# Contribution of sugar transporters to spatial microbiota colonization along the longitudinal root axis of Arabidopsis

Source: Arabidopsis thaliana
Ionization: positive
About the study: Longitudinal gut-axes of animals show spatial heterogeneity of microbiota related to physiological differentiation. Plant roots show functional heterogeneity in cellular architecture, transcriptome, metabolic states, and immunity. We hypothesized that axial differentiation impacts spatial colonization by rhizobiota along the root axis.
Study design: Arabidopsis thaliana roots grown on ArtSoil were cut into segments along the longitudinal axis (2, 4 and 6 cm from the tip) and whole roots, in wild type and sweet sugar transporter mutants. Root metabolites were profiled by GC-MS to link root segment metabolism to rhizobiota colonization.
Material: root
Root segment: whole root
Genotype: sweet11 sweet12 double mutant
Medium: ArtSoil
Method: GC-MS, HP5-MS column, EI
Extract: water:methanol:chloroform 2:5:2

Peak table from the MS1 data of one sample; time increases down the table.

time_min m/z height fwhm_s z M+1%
15.63 259.1 2.3e3 2 - -
15.63 90.0 2.1e3 2 - -
15.64 229.1 1.7e4 2 - -
15.64 111.1 1.6e4 2 - -
15.64 67.1 1.6e4 2 - -
15.64 171.1 1.6e4 2 - -
15.64 257.2 1.5e4 2 - -
15.64 271.2 1.3e4 2 - -
15.64 61.0 1.3e4 2 1 10
15.64 89.0 1.2e4 2 - -
15.64 299.2 1.2e4 2 1 28
15.64 99.0 1.1e4 2 - -
15.64 173.1 9.6e3 1 - -
15.64 215.1 9.0e3 2 - -
15.64 213.1 7.9e3 2 1 22
15.64 157.0 7.5e3 2 - -
15.64 241.1 7.3e3 2 1 24
15.64 101.0 7.2e3 2 - -
15.64 283.2 7.1e3 2 1 26
15.64 199.1 7.1e3 2 - -
15.64 216.1 6.2e3 2 - -
15.64 174.1 5.7e3 2 - -
15.64 172.1 5.5e3 2 - -
15.64 327.2 5.2e3 2 - -
15.64 91.0 4.9e3 2 - -
15.64 258.1 4.7e3 2 - -
15.64 154.1 4.7e3 2 - -
15.64 126.0 4.6e3 2 - -
15.64 255.1 4.4e3 2 - -
15.64 272.2 4.0e3 2 - -
15.64 182.1 3.9e3 1 - -
15.64 87.0 3.7e3 2 - -
15.64 231.1 3.7e3 2 - -
15.64 311.2 3.6e3 2 - -
15.64 139.1 3.4e3 2 - -
15.64 155.0 3.3e3 3 - -
15.64 153.0 3.1e3 2 - -
15.64 209.1 2.7e3 2 - -
15.64 168.1 2.5e3 2 - -
15.64 88.0 2.3e3 2 - -
15.64 163.0 2.3e3 2 - -
15.64 167.0 2.2e3 2 - -
15.64 196.1 2.1e3 2 - -
15.64 361.1 1.4e4 2 1 40
15.64 204.1 6.5e3 2 - -
15.64 169.0 4.2e3 2 - -
15.64 331.2 3.3e3 3 - -
15.70 282.1 5.1e3 2 1 31
15.70 238.1 2.5e3 1 - -
15.70 333.1 1.1e4 2 1 33
15.70 292.1 9.5e3 2 - -
15.70 319.1 8.1e3 2 1 31
15.70 205.1 8.1e3 2 - -
15.70 359.1 2.2e3 2 1 40
15.71 305.1 8.8e3 2 - -
15.71 306.1 3.2e3 2 - -
15.71 307.1 3.1e3 2 1 24
15.71 277.1 2.9e3 2 1 25
15.71 293.1 3.4e3 2 - -
15.71 318.1 2.8e3 2 - -
15.72 201.1 2.8e3 3 - -
15.74 204.1 1.5e4 2 - -
15.74 234.0 5.9e3 2 1 23
15.74 206.0 3.7e3 3 - -
15.74 264.0 3.0e3 2 - -
15.74 220.1 3.9e3 2 - -
15.75 71.1 2.9e3 3 - -
15.75 85.1 2.8e3 2 - -
15.75 146.1 2.8e3 3 - -
15.79 143.0 6.1e3 2 - -
15.79 144.0 4.7e3 2 - -
15.79 232.1 3.6e3 2 - -
15.79 366.1 3.1e3 2 1 32
15.87 289.1 2.1e3 2 1 33
15.88 128.0 3.1e3 3 - -
15.88 156.0 8.6e3 2 - -
15.88 354.1 7.7e3 1 1 28
15.88 155.0 4.4e3 2 - -
15.92 333.1 5.5e3 2 - -
15.92 292.1 2.5e3 3 - -
15.92 334.1 2.2e3 2 - -
15.94 132.0 3.8e3 3 - -
15.94 376.1 2.9e3 2 - -
15.94 173.0 7.2e3 2 - -
15.94 188.1 6.0e3 2 - -
15.94 115.0 4.2e3 3 - -
15.94 187.0 3.6e3 2 - -
15.94 70.0 2.3e3 8 - -
15.94 74.0 1.2e4 3 - -
15.94 101.0 9.6e3 3 - -
15.94 171.0 7.5e3 3 - -
15.94 116.0 7.2e3 3 - -
15.94 174.0 4.9e3 2 - -
15.94 102.0 3.3e3 3 - -
15.94 242.0 2.9e3 2 - -
15.94 285.1 2.4e3 2 - -
15.94 86.0 2.3e3 3 - -
15.95 359.1 1.7e4 2 1 34
15.95 374.2 1.5e4 2 1 30
15.95 172.0 5.7e3 2 - -
